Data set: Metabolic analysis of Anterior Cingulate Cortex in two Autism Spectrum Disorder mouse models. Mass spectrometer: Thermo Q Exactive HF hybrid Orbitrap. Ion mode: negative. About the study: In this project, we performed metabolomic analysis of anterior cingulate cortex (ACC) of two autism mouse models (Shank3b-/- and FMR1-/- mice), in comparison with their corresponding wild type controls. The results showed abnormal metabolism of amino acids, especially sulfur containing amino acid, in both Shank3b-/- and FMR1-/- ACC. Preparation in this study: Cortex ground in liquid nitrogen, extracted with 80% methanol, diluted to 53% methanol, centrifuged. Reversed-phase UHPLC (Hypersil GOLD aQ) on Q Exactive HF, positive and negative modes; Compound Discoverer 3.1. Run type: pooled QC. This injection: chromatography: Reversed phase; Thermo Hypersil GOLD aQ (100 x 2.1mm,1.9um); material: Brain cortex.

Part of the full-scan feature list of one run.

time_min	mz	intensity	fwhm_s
11.70	115.899	3.2e5	2
11.70	116.907	1.9e5	6
11.70	241.164	1.1e5	14
11.71	115.916	1.6e5	9
11.71	323.154	1.2e5	4
11.72	199.135	2.0e5	5
11.72	155.108	1.4e5	6
11.73	405.229	2.3e5	5
11.73	370.070	2.0e5	4
11.73	259.865	1.5e5	85
11.74	241.145	3.7e5	17
11.75	593.132	2.4e5	4
11.75	258.865	1.5e5	102
11.75	301.007	1.3e5	5
11.76	115.943	3.1e5	2
11.76	261.861	1.2e5	92
11.77	329.191	3.0e5	4
11.77	405.266	1.4e5	4
11.78	115.899	2.9e5	4
11.79	242.851	3.0e5	98
11.79	160.939	2.7e5	6
11.80	234.821	1.5e5	90
11.81	339.230	1.9e5	6
11.81	299.777	1.8e5	93
11.81	445.188	3.6e5	4
11.82	317.780	3.1e5	66
11.82	115.900	2.6e5	3
11.82	116.907	1.5e5	2
11.83	260.861	4.3e5	106
11.86	115.898	3.1e5	6
11.86	318.778	1.1e5	43
11.86	217.855	1.3e6	111
11.86	218.853	3.1e5	97
11.86	116.934	1.5e5	22
11.87	316.780	9.2e5	68
11.88	115.944	3.0e5	3
11.88	116.952	1.8e5	4
11.88	115.917	1.3e5	1
11.88	231.939	2.4e5	168
11.88	201.150	1.9e5	4
11.89	115.900	2.5e5	2
11.89	116.907	1.4e5	2
11.90	351.219	8.6e5	8
11.90	297.048	1.3e5	4
11.92	352.222	1.9e5	8
11.92	221.155	1.3e6	3
11.92	220.147	5.6e5	3
11.92	393.102	3.1e5	3
11.93	213.150	1.7e5	5
11.94	195.140	5.8e5	3
11.94	239.130	5.7e5	3
11.94	199.852	4.2e5	151
11.95	249.150	1.5e5	4
11.95	196.027	1.9e5	64
11.96	315.197	3.5e5	4
11.96	214.860	5.7e5	103
11.96	333.208	3.7e5	4
11.96	205.943	2.5e5	216
11.96	233.119	1.6e5	4
11.97	157.945	1.3e5	120
11.97	271.192	2.2e5	6
11.97	119.925	1.9e5	170
11.97	132.943	1.3e5	13
11.97	160.898	1.2e5	18
11.98	506.198	4.4e5	4
11.98	420.252	3.6e5	5
11.98	203.947	9.7e5	264
11.98	160.939	2.9e5	7
11.98	274.877	2.2e5	72
11.99	229.182	2.3e5	4
11.99	309.172	1.5e5	4
12.00	349.203	4.6e5	5
12.00	314.786	1.5e5	67
12.01	115.899	3.7e5	7
12.01	116.906	2.1e5	24
12.01	343.884	1.1e5	57
12.01	187.134	1.6e5	10
12.01	344.881	1.5e5	53
12.01	377.234	1.3e5	13
12.02	270.208	3.3e5	4
12.02	308.041	1.8e5	57
12.04	202.950	1.6e5	186
12.05	143.926	4.1e5	216
12.05	228.947	2.7e5	129
12.05	223.019	1.7e5	60
12.05	211.135	1.3e5	5
12.05	279.128	1.3e5	8
12.06	136.892	9.8e5	170
12.06	377.201	7.7e5	4
12.06	115.923	3.8e5	2
12.06	115.944	3.5e5	10
12.06	162.935	2.1e5	102
12.06	115.916	1.9e5	20
12.06	375.219	1.8e5	16
12.06	446.360	1.7e5	5
12.06	252.929	1.6e5	10
12.06	278.925	1.3e5	19
12.08	161.936	1.0e6	550
12.08	511.089	1.0e6	4
12.08	111.297	9.4e5	5
